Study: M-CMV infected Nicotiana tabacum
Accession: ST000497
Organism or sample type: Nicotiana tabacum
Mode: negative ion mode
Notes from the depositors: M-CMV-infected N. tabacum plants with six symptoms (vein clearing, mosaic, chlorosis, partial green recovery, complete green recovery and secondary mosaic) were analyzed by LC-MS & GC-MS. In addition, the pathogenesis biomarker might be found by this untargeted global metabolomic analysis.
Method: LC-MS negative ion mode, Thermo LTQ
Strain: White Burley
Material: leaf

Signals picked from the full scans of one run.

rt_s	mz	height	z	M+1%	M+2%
378	251.1	2.1e3	-	-	-
378	282.6	1.9e3	-	-	-
378	264.7	1.9e3	-	-	-
378	440.6	1.4e3	-	-	-
378	96.2	1.1e3	-	-	-
378	314.6	7.8e2	-	-	-
378	203.1	5.9e2	-	-	-
378	196.1	5.5e2	-	-	-
378	389.0	5.3e2	-	-	-
378	376.9	5.1e2	-	-	-
378	208.1	4.6e2	-	-	-
379	378.8	9.1e2	-	-	-
379	432.9	9.0e2	-	-	-
379	348.2	8.0e2	-	-	-
379	327.1	6.6e2	-	-	-
379	402.9	5.4e2	-	-	-
379	367.9	5.4e2	-	-	-
379	446.3	5.1e2	-	-	-
379	254.5	4.1e3	-	-	-
379	228.9	3.6e3	-	-	-
379	198.1	1.5e3	-	-	-
379	273.0	1.2e3	-	-	-
379	416.9	9.2e2	-	-	-
379	507.0	7.7e2	-	-	-
379	358.0	7.1e2	-	-	-
379	461.9	6.0e2	-	-	-
379	359.0	5.0e2	-	-	-
379	388.3	5.0e2	-	-	-
379	500.9	4.7e2	-	-	-
379	492.8	4.6e2	-	-	-
380	432.1	6.8e2	-	-	-
380	209.1	6.6e2	-	-	-
380	420.9	5.8e2	-	-	-
380	218.2	5.7e2	-	-	-
380	341.1	4.7e2	-	-	-
380	372.1	1.5e3	-	-	-
380	220.3	8.4e2	-	-	-
380	386.8	6.7e2	-	-	-
380	326.1	5.5e2	-	-	-
380	462.5	5.0e2	-	-	-
380	431.1	5.0e2	-	-	-
381	440.1	7.6e2	-	-	-
381	394.9	7.5e2	-	-	-
381	350.6	5.9e2	-	-	-
381	128.1	1.4e3	-	-	-
381	130.1	1.4e3	-	-	-
381	228.2	1.1e3	-	-	-
381	342.7	5.0e2	-	-	-
382	118.1	1.2e3	-	-	-
382	162.0	1.2e3	-	-	-
382	399.0	4.8e2	-	-	-
382	450.8	5.1e2	-	-	-
382	434.3	4.7e2	-	-	-
383	164.1	3.5e3	-	-	-
383	383.1	4.7e2	-	-	-
383	206.2	9.3e2	-	-	-
383	286.7	5.2e2	-	-	-
383	176.1	4.7e2	-	-	-
383	352.7	4.6e2	-	-	-
384	313.0	5.2e2	-	-	-
385	86.3	1.2e3	-	-	-
385	282.4	7.4e2	-	-	-
385	389.0	5.5e2	-	-	-
385	237.1	7.4e2	-	-	-
385	226.1	5.4e2	-	-	-
385	364.8	4.7e2	-	-	-
386	315.0	9.0e2	-	-	-
386	195.1	6.8e2	-	-	-
386	344.8	4.9e2	-	-	-
386	426.8	4.9e2	-	-	-
386	320.7	4.7e2	-	-	-
386	346.9	5.1e2	-	-	-
386	261.1	4.8e2	-	-	-
387	206.9	1.2e3	-	-	-
387	266.8	8.9e2	-	-	-
387	312.6	4.9e2	-	-	-
387	212.1	6.5e2	-	-	-
388	236.3	1.0e3	-	-	-
388	250.3	1.3e3	-	-	-
390	96.4	2.8e3	-	-	-
392	258.4	5.4e2	-	-	-
393	90.2	2.6e3	-	-	-
393	236.8	1.6e3	-	-	-
394	86.5	2.2e3	-	-	-
395	178.2	1.1e3	-	-	-
395	222.2	9.6e2	-	-	-
396	251.0	8.5e2	-	-	-
398	192.9	1.7e3	-	-	-
399	96.3	2.4e3	-	-	-
403	82.4	6.0e2	-	-	-
404	266.6	4.6e2	-	-	-
406	192.2	9.0e2	-	-	-
407	222.1	8.5e2	-	-	-
417	252.7	5.5e2	-	-	-
421	111.2	1.8e3	-	-	-
425	86.3	1.7e3	-	-	-
425	280.7	5.3e2	-	-	-
428	178.2	1.1e3	-	-	-
432	222.0	8.1e2	-	-	-
441	96.3	2.4e3	-	-	-
